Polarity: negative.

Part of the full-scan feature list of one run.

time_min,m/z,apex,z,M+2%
7.51,530.120,7.9e4,-,-
7.51,470.105,7.9e4,-,-
7.51,96.009,7.1e4,-,-
7.51,261.048,6.1e4,-,-
7.51,239.141,4.1e4,-,-
7.51,208.986,3.7e4,-,-
7.51,122.025,3.6e4,-,-
7.53,453.090,3.5e5,-,-
7.53,487.095,2.1e5,-,-
7.53,478.088,1.5e5,-,-
7.53,469.084,1.4e5,-,-
7.53,320.063,1.3e5,-,-
7.53,260.054,1.1e5,-,-
7.53,449.075,1.0e5,-,-
7.53,288.054,4.4e4,-,-
7.54,531.117,3.9e5,1,-
7.54,304.037,2.0e5,-,-
7.54,215.020,1.9e5,-,-
7.54,113.024,1.5e5,-,-
7.54,279.036,1.1e5,-,-
7.54,276.041,9.0e4,-,-
7.54,129.024,6.1e4,-,-
7.54,137.036,5.7e4,-,-
7.54,425.095,5.6e4,-,-
7.54,112.999,4.8e4,-,-
7.54,446.076,4.2e4,-,-
7.54,321.028,3.9e4,-,-
7.56,505.105,8.2e4,1,-
7.56,374.079,1.8e5,-,-
7.56,190.949,4.8e4,-,-
7.56,655.080,4.4e4,-,-
7.56,332.063,4.0e4,-,-
7.56,278.041,3.6e4,-,-
7.58,493.082,3.9e4,-,-
7.59,201.041,2.0e5,-,-
7.59,322.048,1.1e5,-,-
7.59,208.035,8.2e4,-,-
7.59,322.059,6.7e4,-,-
7.59,144.968,5.4e4,-,-
7.59,208.047,4.8e4,-,-
7.59,112.041,4.8e4,-,-
7.59,449.123,4.6e4,-,-
7.59,228.994,4.5e4,-,-
7.59,128.982,4.4e4,-,-
7.59,475.072,4.2e4,-,-
7.61,376.079,1.0e5,-,-
7.61,304.049,6.6e4,-,-
7.61,352.089,4.0e5,1,-
7.61,297.047,3.6e5,-,-
7.61,319.048,2.0e5,-,-
7.61,259.027,1.8e5,-,-
7.61,221.031,1.1e5,-,-
7.61,352.053,9.3e4,-,-
7.61,306.036,8.8e4,-,-
7.61,185.112,8.8e4,-,-
7.61,191.029,7.8e4,-,-
7.61,293.033,7.4e4,-,-
7.61,149.046,6.9e4,-,-
7.61,107.024,6.8e4,-,-
7.61,145.008,6.8e4,-,-
7.61,128.983,6.6e4,-,-
7.61,233.047,6.0e4,-,-
7.61,258.031,5.4e4,-,-
7.61,228.013,5.2e4,-,-
7.61,127.040,5.1e4,-,-
7.61,413.071,3.6e4,-,-
7.63,475.090,1.9e5,-,-
7.64,323.044,3.9e5,-,-
7.64,146.025,3.6e4,-,-
7.66,218.036,4.7e5,-,-
7.66,277.038,3.6e5,-,-
7.66,106.023,2.4e5,-,-
7.66,441.090,2.0e5,-,-
7.66,220.036,1.6e5,-,-
7.66,217.047,6.5e4,-,-
7.66,156.031,5.9e4,-,-
7.66,105.016,5.8e4,-,-
7.66,253.003,5.4e4,-,-
7.66,295.068,4.7e4,-,-
7.66,251.078,4.2e4,-,-
7.66,251.041,4.2e4,-,-
7.66,105.048,3.9e4,-,-
7.66,420.041,3.8e4,-,-
7.66,492.081,3.7e4,-,-
7.69,87.020,3.2e5,-,-
7.69,424.054,2.6e5,-,-
7.69,421.055,2.3e5,-,-
7.69,166.044,4.9e4,-,-
7.69,154.088,4.0e4,-,-
7.71,405.060,7.1e4,-,-
7.71,102.028,4.0e4,-,-
7.73,420.059,8.3e4,-,-
7.74,144.007,4.9e5,1,-
7.74,394.044,1.1e5,-,-
7.74,127.040,6.4e4,-,-
7.74,143.072,6.3e4,-,-
7.74,100.041,4.5e4,-,-
7.74,82.030,4.0e4,-,-
7.76,439.090,2.6e5,-,-
7.76,398.059,2.4e5,-,-
7.76,425.058,1.9e5,-,-
7.76,275.041,1.5e5,-,-
7.76,407.048,1.2e5,-,-
7.76,438.070,1.1e5,-,-
7.76,416.069,9.0e4,-,-
7.76,125.025,5.2e4,-,-
7.76,103.999,5.2e4,-,-
7.76,180.990,5.0e4,-,-
7.76,423.038,4.4e4,-,-
7.76,137.025,4.2e4,-,-
7.76,474.087,4.2e4,-,-
7.76,185.082,4.0e4,-,-
7.76,640.122,3.8e4,-,-
7.76,102.056,3.8e4,-,-
7.76,135.045,3.8e4,-,-
7.76,193.036,3.7e4,-,-
7.78,422.076,2.5e5,-,-
7.78,364.053,9.7e4,-,-
7.79,135.945,1.0e5,-,-
7.79,253.093,9.5e4,-,-
7.79,152.981,6.9e4,-,-
7.79,130.051,6.7e4,-,-
7.79,403.062,6.0e4,-,-
7.79,137.941,4.5e4,-,-
7.79,140.072,4.5e4,-,-
7.79,101.036,4.4e4,-,-
7.81,76.970,1.8e5,-,-
7.81,72.993,1.5e5,-,-
7.81,171.042,8.5e4,-,-
7.81,145.021,7.5e4,-,-
7.81,245.044,6.5e4,-,-
7.81,145.061,5.7e4,-,-
7.81,336.058,5.0e4,-,-
7.81,358.040,4.0e4,-,-
7.81,189.052,3.9e4,-,-
7.84,128.983,7.9e4,-,-
7.84,305.016,5.6e4,-,-
7.84,118.023,4.5e4,-,-
7.84,563.108,4.1e4,-,-
7.84,523.075,4.1e4,-,-
7.86,332.063,4.9e4,-,-
7.86,86.025,1.1e5,-,-
7.86,426.058,6.6e4,-,-
7.86,229.036,6.5e4,-,-
7.86,164.057,5.7e4,-,-
7.86,404.065,5.3e4,-,-
7.86,390.982,4.7e4,-,-
7.86,220.179,4.4e4,-,-
7.86,169.099,4.2e4,-,-
7.86,216.032,3.7e4,-,-
7.86,337.005,3.6e4,-,-
7.88,470.105,1.8e5,-,-
7.89,441.051,5.8e4,-,-
7.89,157.087,5.0e4,-,-
7.91,172.949,1.7e5,-,-
7.91,382.064,1.1e5,-,-
7.91,152.996,5.3e4,-,-
7.91,112.041,4.4e4,-,-
7.91,102.028,4.0e4,-,-
7.93,330.047,4.4e5,-,-
7.93,468.105,2.5e5,-,-
7.93,426.071,1.3e5,-,-
7.94,173.000,4.2e5,-,-
7.94,128.983,3.2e5,-,-
7.94,386.035,1.4e5,-,-
7.94,325.019,1.2e5,-,-
7.94,84.009,1.0e5,-,-
7.94,391.069,7.3e4,-,-
7.94,341.013,7.1e4,-,-
7.94,467.086,4.1e4,-,-
7.94,145.051,4.0e4,-,-
7.94,377.073,3.6e4,-,-
7.96,112.988,4.9e5,-,-
7.96,210.034,2.7e5,-,-
7.96,408.060,2.5e5,-,-
7.96,147.019,1.4e5,-,-
7.96,372.972,1.2e5,-,-
7.96,173.033,7.1e4,-,-
7.96,100.041,6.3e4,-,-
7.96,172.993,5.8e4,-,-
7.96,144.969,5.4e4,-,-
7.96,313.005,4.9e4,-,-
7.96,276.073,4.9e4,-,-
7.96,495.080,4.8e4,-,-
7.96,93.035,4.4e4,-,-
7.96,354.961,4.4e4,-,-
7.96,293.997,3.8e4,-,-
7.96,400.074,3.8e4,-,-
7.96,636.087,3.7e4,-,-
7.98,443.067,7.6e4,-,-
7.98,308.063,3.8e4,-,-
7.99,427.055,2.2e5,-,-
7.99,88.988,2.1e5,-,-
7.99,387.019,1.4e5,-,-
7.99,151.040,1.2e5,-,-
7.99,145.003,7.6e4,-,-
7.99,261.942,6.7e4,-,-
7.99,254.698,4.9e4,-,-
7.99,383.067,3.7e4,-,-
8.01,287.022,5.2e5,1,-
